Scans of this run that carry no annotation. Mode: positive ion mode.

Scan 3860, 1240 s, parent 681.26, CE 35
250.17 27
287.21 27
370.20 23
372.01 75
373.30 74
377.34 18
397.50 23
398.44 24
431.04 21
487.46 85
494.92 23
519.33 28
550.20 41
552.09 44
576.80 38
649.36 17
663.42 100
666.56 29

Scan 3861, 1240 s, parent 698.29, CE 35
325.32 9
342.78 34
390.90 9
403.31 16
404.40 11
408.79 11
427.36 11
500.09 15
501.12 67
518.30 79
519.00 100
521.06 9
536.21 23
565.51 10
566.58 10
580.73 10
680.48 18
681.38 13

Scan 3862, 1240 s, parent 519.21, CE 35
187.11 4
205.22 5
209.29 9
233.11 9
251.23 21
307.25 10
325.16 48
343.10 100
344.27 5
367.20 11
387.22 4
395.27 5
421.21 6
465.14 6
483.08 17
490.92 5
501.18 40
509.97 6

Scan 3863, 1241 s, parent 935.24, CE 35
309.16 14
463.12 14
531.22 17
687.01 18
689.93 7
716.20 12
723.63 35
731.29 39
773.23 27
776.98 100
783.73 12
802.92 13
808.58 23
922.01 44
922.96 15
925.73 20

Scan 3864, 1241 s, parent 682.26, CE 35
334.02 69
353.30 42
372.51 100
373.22 52
423.32 42
434.36 41
486.25 36
487.15 70
511.80 73
514.82 77
531.28 49
548.26 84
587.61 41
600.85 37
646.47 55
657.23 59
659.34 42
665.30 39

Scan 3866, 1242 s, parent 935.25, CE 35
285.93 100
304.26 56
317.10 67
358.19 21
375.31 41
464.85 49
487.27 77
525.34 26
559.13 99
853.84 78
884.98 83
890.86 49
899.20 65

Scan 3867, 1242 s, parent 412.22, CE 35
133.20 11
167.10 12
197.21 22
215.09 10
232.51 10
233.20 27
240.70 12
258.26 31
258.94 56
263.09 59
294.06 24
295.06 100
343.99 83
374.54 13
394.27 16
396.41 6
400.33 7
403.11 24

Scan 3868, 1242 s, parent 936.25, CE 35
345.28 23
375.22 36
395.02 24
429.28 34
466.29 100
561.44 44
597.96 9
752.73 27
772.19 70
774.34 45
778.41 76
803.97 22
828.91 63
833.82 74
837.69 54
845.00 25
861.76 93
888.30 38

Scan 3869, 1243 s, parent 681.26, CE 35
262.18 32
372.02 75
373.13 51
421.47 46
433.36 58
448.21 63
479.28 43
487.45 100
488.32 75
505.83 36
519.23 53
606.16 36
607.08 72
619.40 38
625.42 51
636.03 49
641.76 45
658.49 44

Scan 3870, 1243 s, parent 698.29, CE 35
251.13 12
307.48 14
325.11 10
342.72 15
407.07 7
452.63 7
470.60 15
487.31 11
489.05 16
501.21 40
518.58 100
521.00 7
542.44 8
574.22 11
623.71 6
645.36 6
662.77 20
680.08 11

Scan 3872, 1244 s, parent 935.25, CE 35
309.10 17
318.20 35
332.82 6
375.36 42
395.36 13
429.22 10
465.14 10
513.44 16
595.00 8
615.18 26
627.22 18
655.18 50
717.41 32
885.31 18
899.00 37
917.46 30
918.16 100

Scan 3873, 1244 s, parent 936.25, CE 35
297.91 35
310.10 23
375.14 100
495.41 34
512.38 24
553.79 40
576.04 28
627.31 45
834.05 18

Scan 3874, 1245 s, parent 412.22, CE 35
167.28 10
197.11 21
214.89 10
233.16 30
240.88 10
244.84 14
257.68 18
258.64 58
263.04 41
294.99 100
343.99 96
374.68 22
384.10 12
388.78 14
394.10 24
394.71 36
396.78 16
400.59 14

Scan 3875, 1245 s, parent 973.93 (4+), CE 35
929.23 30
930.46 30
952.07 20
953.96 26
956.89 25
958.64 100
961.04 43
1179.69 31
1217.72 55
1232.49 39
1238.50 31
1243.77 35
1244.44 63
1249.31 27
1250.62 56
1255.30 55
1256.11 32
1259.67 20

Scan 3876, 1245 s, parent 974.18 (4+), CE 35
938.11 23
956.14 38
958.29 100
960.59 25
1118.39 55
1173.30 28
1179.04 44
1195.46 38
1217.12 38
1228.88 21
1231.85 25
1237.74 29
1243.69 44
1248.72 74
1249.98 52
1254.81 56
1259.51 24
1260.40 28

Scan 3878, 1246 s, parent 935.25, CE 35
306.98 45
333.13 40
375.35 18
417.21 27
465.19 19
509.16 23
631.19 34
737.26 49
755.23 9
808.70 34
861.72 100
874.79 21
887.36 48

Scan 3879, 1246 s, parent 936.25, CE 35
356.76 12
375.19 100
405.07 32
419.00 38
517.47 35
567.35 22
593.45 19
616.34 34
628.37 15
742.28 39
756.37 22
771.85 18
811.45 27
836.81 38
882.57 91
883.25 51
886.04 68
913.93 24

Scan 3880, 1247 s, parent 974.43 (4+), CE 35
936.87 23
941.69 19
946.12 18
951.00 18
953.98 24
955.22 20
956.13 33
958.44 100
960.67 19
1179.09 35
1199.83 29
1217.30 40
1237.81 26
1243.71 57
1248.85 42
1249.90 88
1254.87 42
1255.81 20

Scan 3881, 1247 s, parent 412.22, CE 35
166.89 6
217.66 7
258.41 9
259.14 8
262.99 6
284.24 9
294.97 38
343.99 100
345.60 7
360.50 16
374.50 7
380.82 11
392.88 9
394.29 21
396.39 16
399.92 14
400.76 9
401.84 12

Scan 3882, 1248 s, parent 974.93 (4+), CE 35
937.32 40
941.73 27
954.41 54
956.71 28
958.70 100
961.13 31
1118.73 25
1179.41 28
1200.11 21
1211.18 19
1217.63 34
1238.47 37
1244.19 66
1249.47 48
1250.45 81
1255.25 60
1255.98 24
1260.39 22

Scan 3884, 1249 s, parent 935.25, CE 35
347.33 100
375.20 9
521.13 21
524.69 31
616.38 32
739.35 57
810.60 74
829.54 51
838.23 20
869.12 50
897.10 10
907.33 13
917.37 52
919.18 52

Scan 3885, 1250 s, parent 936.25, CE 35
684.23 3
759.23 12
760.10 2
873.83 6
892.53 25
894.13 100
902.91 43

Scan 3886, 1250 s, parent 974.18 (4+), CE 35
908.97 21
937.24 34
954.01 46
956.31 30
958.43 100
960.91 40
1118.57 31
1179.38 40
1189.69 21
1200.23 27
1206.49 21
1217.39 28
1237.93 44
1244.03 42
1249.18 49
1250.16 77
1255.08 64
1260.51 30

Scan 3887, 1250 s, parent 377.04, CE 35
307.97 31
308.97 100

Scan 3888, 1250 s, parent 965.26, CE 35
339.09 20
352.11 38
386.20 27
429.20 62
537.01 100
685.33 36
753.26 53
784.20 71
785.50 25
789.53 52
826.86 64
890.29 47
933.00 48
935.13 38
946.60 38

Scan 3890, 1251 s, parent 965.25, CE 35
465.28 22
633.73 8
729.16 15
785.42 42
810.71 27
812.51 26
821.55 63
830.65 52
832.72 23
834.52 32
835.37 71
873.64 9
888.52 37
901.10 21
947.14 100

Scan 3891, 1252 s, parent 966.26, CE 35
274.02 38
315.36 9
398.42 17
411.93 11
587.24 9
640.38 23
890.14 9
913.91 100
916.11 47
934.39 30
948.34 65
949.34 18

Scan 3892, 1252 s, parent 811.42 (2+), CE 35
666.31 17
680.29 56
681.03 13
722.75 17
723.61 4
736.74 100
737.47 29
788.37 18
789.08 6
793.64 10
802.11 4
995.37 5
1065.45 4
1066.43 6
1164.49 7
1165.51 19
1166.64 5
1222.53 7

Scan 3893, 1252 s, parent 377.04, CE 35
307.99 35
309.01 100

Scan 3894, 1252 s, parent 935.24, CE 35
503.06 15
580.46 22
592.16 8
597.33 18
627.95 21
637.37 20
646.02 17
737.14 40
771.45 23
773.38 9
781.05 10
784.37 9
803.00 11
865.38 92
893.31 72
901.67 84
917.26 62
920.92 100

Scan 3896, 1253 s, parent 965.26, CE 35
338.95 81
375.05 26
381.25 21
550.24 13
556.32 13
614.81 100
695.07 22
745.48 9
754.82 38
773.08 89
798.37 42
820.95 50
822.72 55
891.31 55
935.81 57
947.32 26

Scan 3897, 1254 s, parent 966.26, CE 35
325.36 15
334.10 22
345.29 25
430.27 23
449.38 14
548.14 29
592.46 21
626.16 55
668.21 7
761.20 15
763.95 10
790.21 8
804.08 21
852.82 24
898.64 14
916.41 15
934.30 100
948.04 15

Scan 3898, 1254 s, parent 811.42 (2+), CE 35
666.15 17
666.97 4
680.24 58
680.96 14
722.74 16
728.06 8
736.74 100
737.38 29
788.29 19
788.97 7
793.58 13
995.44 4
1065.41 5
1066.45 9
1164.48 8
1165.51 20
1166.53 7
1222.57 9

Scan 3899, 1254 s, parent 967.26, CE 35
375.19 33
377.00 40
404.13 22
530.31 29
681.25 44
740.29 54
805.30 54
935.30 43
937.28 29
947.73 100
952.20 29

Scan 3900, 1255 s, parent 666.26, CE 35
270.18 24
333.05 34
366.75 27
500.04 25
502.54 58
503.76 28
524.20 25
541.10 25
577.81 40
580.28 45
585.15 47
590.61 24
611.54 38
626.66 43
630.30 100
648.17 74
653.20 29
657.49 25

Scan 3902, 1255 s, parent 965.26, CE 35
290.45 19
367.13 13
375.32 7
465.07 6
532.01 58
647.26 7
767.83 45
797.68 25
907.18 100
914.91 26
929.11 20
933.33 32

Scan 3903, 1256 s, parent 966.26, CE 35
374.98 38
472.93 9
501.09 11
513.78 57
610.10 35
712.03 51
851.13 23
868.49 16
928.37 100
938.56 26
948.33 37
949.42 16

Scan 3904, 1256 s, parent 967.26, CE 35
360.08 11
452.03 9
467.54 17
504.28 19
633.19 60
714.40 28
724.02 17
724.64 15
759.34 9
769.38 5
805.55 22
838.26 11
881.26 53
882.38 4
904.21 21
920.62 100
949.48 46

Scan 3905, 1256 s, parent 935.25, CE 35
441.35 19
453.22 20
496.20 27
509.25 17
693.35 50
716.23 17
770.13 76
801.49 83
810.28 20
848.03 100
874.39 20
881.42 44
886.50 30
891.10 18
893.51 76
900.44 81
919.35 53
921.92 62

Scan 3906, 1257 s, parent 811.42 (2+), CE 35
666.24 15
666.98 5
680.24 60
680.97 13
722.96 13
727.75 4
736.75 100
737.48 30
788.51 22
794.13 9
995.46 4
1065.52 5
1066.47 8
1164.63 10
1165.55 17
1166.54 8
1221.59 4
1222.57 9

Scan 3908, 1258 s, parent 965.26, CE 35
309.14 31
332.56 31
433.68 20
465.00 100
517.98 14
528.17 50
681.20 23
709.12 24
800.36 36
921.32 18

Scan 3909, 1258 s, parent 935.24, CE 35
447.43 10
611.81 100
622.23 14
630.41 32
723.37 12
759.52 11
773.27 51
795.22 29
885.92 26
893.70 27
899.35 10
902.45 69
904.66 57
905.94 20
913.89 21
914.86 33
917.33 16
918.42 12

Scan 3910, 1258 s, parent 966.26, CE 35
426.30 53
501.32 55
592.50 58
609.33 81
633.67 66
682.40 15
764.31 91
804.57 100
812.89 22
817.50 75
852.76 30
934.30 69

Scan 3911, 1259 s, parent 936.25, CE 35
309.33 87
318.89 27
356.98 33
433.14 30
465.29 32
466.37 15
470.18 21
513.27 24
585.48 39
605.86 74
755.24 13
806.44 26
834.41 51
852.92 100
900.37 69
903.92 69
908.45 19
918.31 54

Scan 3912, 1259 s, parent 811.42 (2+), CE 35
666.11 13
666.89 5
679.84 14
680.46 46
722.98 18
727.75 4
728.64 4
736.77 100
737.47 31
788.47 23
793.60 8
802.22 4
995.45 5
1066.51 6
1164.47 9
1165.54 17
1166.54 6
1222.49 6

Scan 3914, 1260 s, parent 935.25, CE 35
299.28 12
329.17 41
461.85 33
464.98 86
686.20 77
687.59 20
882.37 100
903.19 18

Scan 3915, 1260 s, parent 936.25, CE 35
309.14 79
310.15 21
334.15 31
375.19 65
376.24 27
464.69 46
465.48 56
466.24 24
472.17 38
492.27 23
494.98 62
583.53 36
701.94 97
736.21 19
779.51 24
830.08 31
875.91 100
918.30 19

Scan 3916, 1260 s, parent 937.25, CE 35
309.49 21
333.21 100
466.19 9
467.42 87
487.49 33
621.14 19
629.10 25
696.34 63
805.43 51
893.21 12
918.92 19

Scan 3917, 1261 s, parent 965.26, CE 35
497.70 100
559.74 7
685.04 30
919.40 65
931.54 25
941.26 64
949.72 81

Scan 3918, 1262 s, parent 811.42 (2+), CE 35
666.28 12
666.98 4
680.31 60
722.88 20
728.42 4
736.37 21
737.00 100
737.97 5
788.41 21
793.60 10
794.38 4
995.54 3
1065.48 6
1066.46 7
1164.51 10
1165.54 19
1166.61 6
1222.52 8

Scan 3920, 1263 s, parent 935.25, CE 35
739.22 29
780.38 13
847.12 67
854.31 100
903.24 29

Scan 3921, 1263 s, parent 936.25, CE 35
291.05 65
308.90 28
310.31 21
333.21 31
376.07 64
465.10 71
466.16 82
524.46 17
738.14 68
765.25 16
787.69 59
835.91 38
839.93 36
850.32 13
904.32 57
918.20 100
918.84 74
925.66 28

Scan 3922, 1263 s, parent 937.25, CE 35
292.04 29
318.93 12
335.07 24
347.28 11
379.93 50
429.13 58
649.90 100
693.15 75
768.24 27
790.09 17
849.05 14
901.50 43
905.29 30
919.27 23
920.94 76

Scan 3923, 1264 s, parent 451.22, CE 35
217.22 40
223.25 55
253.35 67
272.04 19
280.07 34
289.15 100
293.39 55
370.09 88
371.52 35
384.83 48
391.01 27
415.27 28
431.97 58
433.07 56
436.06 92
437.14 37
441.73 35
442.42 35

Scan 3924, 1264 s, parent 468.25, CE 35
235.34 5
253.03 8
289.05 100
303.40 3
364.79 3
377.59 3
427.81 2
438.12 7
449.69 21
450.54 23
458.71 5

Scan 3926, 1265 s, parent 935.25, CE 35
309.32 42
316.23 24
339.19 25
375.22 71
452.37 42
464.81 42
557.97 100
610.88 69
611.50 35
627.26 52
675.27 44
692.26 65
773.09 29
816.33 32
854.06 36
881.53 48

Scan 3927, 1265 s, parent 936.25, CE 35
315.32 15
582.48 6
627.96 28
688.64 9
731.89 18
835.79 12
863.57 50
883.65 66
888.52 100
892.63 22
911.92 47

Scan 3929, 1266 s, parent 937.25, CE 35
333.26 34
463.28 42
465.92 18
530.01 18
661.54 100
696.34 48
739.13 69
757.16 17
761.39 24
803.33 11
893.18 52
919.10 31

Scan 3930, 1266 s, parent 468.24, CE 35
216.98 4
235.26 4
253.07 16
271.00 8
289.02 100
339.02 6
387.02 3
432.50 2
449.69 14
450.60 32

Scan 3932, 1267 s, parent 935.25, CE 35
513.27 13
545.63 55
578.66 97
774.32 37
862.13 64
878.83 23
895.45 100

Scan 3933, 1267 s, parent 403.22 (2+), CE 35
156.22 2
168.28 3
186.19 2
196.06 2
214.22 6
296.94 16
332.43 3
380.26 3
394.37 100
447.30 5
592.28 32
593.32 9
650.32 3
668.32 2

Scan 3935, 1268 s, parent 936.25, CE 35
281.09 27
375.11 63
502.50 20
522.19 69
538.37 35
580.42 34
620.96 38
665.52 100
680.74 54
688.25 67
693.33 27
775.02 67
876.00 16
918.29 18

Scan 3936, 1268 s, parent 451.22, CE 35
281.18 82
282.88 14
285.56 19
286.16 57
289.22 32
307.97 16
315.09 18
339.84 23
370.73 24
391.16 27
397.31 18
404.25 31
405.37 45
409.50 16
433.20 100
434.16 19
437.74 37
438.35 29

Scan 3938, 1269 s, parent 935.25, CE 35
366.26 14
386.40 27
434.89 41
492.75 31
513.24 43
543.44 51
576.56 100
806.41 90
874.36 25
891.17 42
903.30 93

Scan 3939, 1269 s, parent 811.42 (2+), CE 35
666.31 19
680.18 57
680.87 20
722.72 12
723.45 4
736.71 100
737.40 42
788.47 27
793.22 6
794.03 10
995.54 4
1065.49 6
1066.53 5
1164.44 10
1165.47 22
1166.60 7
1221.49 4
1222.44 8

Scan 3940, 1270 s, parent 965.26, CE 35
469.47 31
593.32 36
627.49 33
699.10 35
752.34 38
757.53 22
771.25 31
789.03 13
800.91 49
803.13 43
835.09 55
915.62 100
933.21 29
947.24 36

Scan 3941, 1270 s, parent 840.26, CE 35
344.18 17
592.18 100

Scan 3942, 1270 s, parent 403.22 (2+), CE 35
156.24 2
168.28 4
196.12 2
214.11 7
296.81 12
332.21 3
385.21 3
394.32 100
447.21 5
592.22 30
593.26 7
650.30 3

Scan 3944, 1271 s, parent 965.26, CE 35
339.26 22
424.16 100
485.29 60
802.47 69
803.38 62
915.47 61
950.19 80

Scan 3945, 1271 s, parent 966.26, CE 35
450.28 21
465.82 33
672.31 32
786.50 56
799.26 64
890.59 45
905.11 100
916.37 31
934.43 93

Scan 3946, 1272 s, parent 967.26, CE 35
455.32 7
464.95 4
592.04 10
625.26 10
643.07 5
787.31 12
805.32 100
852.67 12
877.50 11
912.92 2
915.01 5
931.17 4
935.13 19
949.06 22

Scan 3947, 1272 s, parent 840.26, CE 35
344.13 17
591.57 4
592.20 100
808.14 2

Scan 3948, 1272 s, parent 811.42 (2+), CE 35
665.96 7
666.57 10
680.22 52
680.96 14
723.00 10
728.00 6
736.74 100
737.44 32
788.45 21
793.23 5
794.03 8
995.47 5
1065.52 5
1066.57 7
1164.64 11
1165.55 18
1221.55 5
1222.48 7

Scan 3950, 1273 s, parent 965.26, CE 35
340.60 95
718.26 100
803.47 63
933.41 23
947.07 45
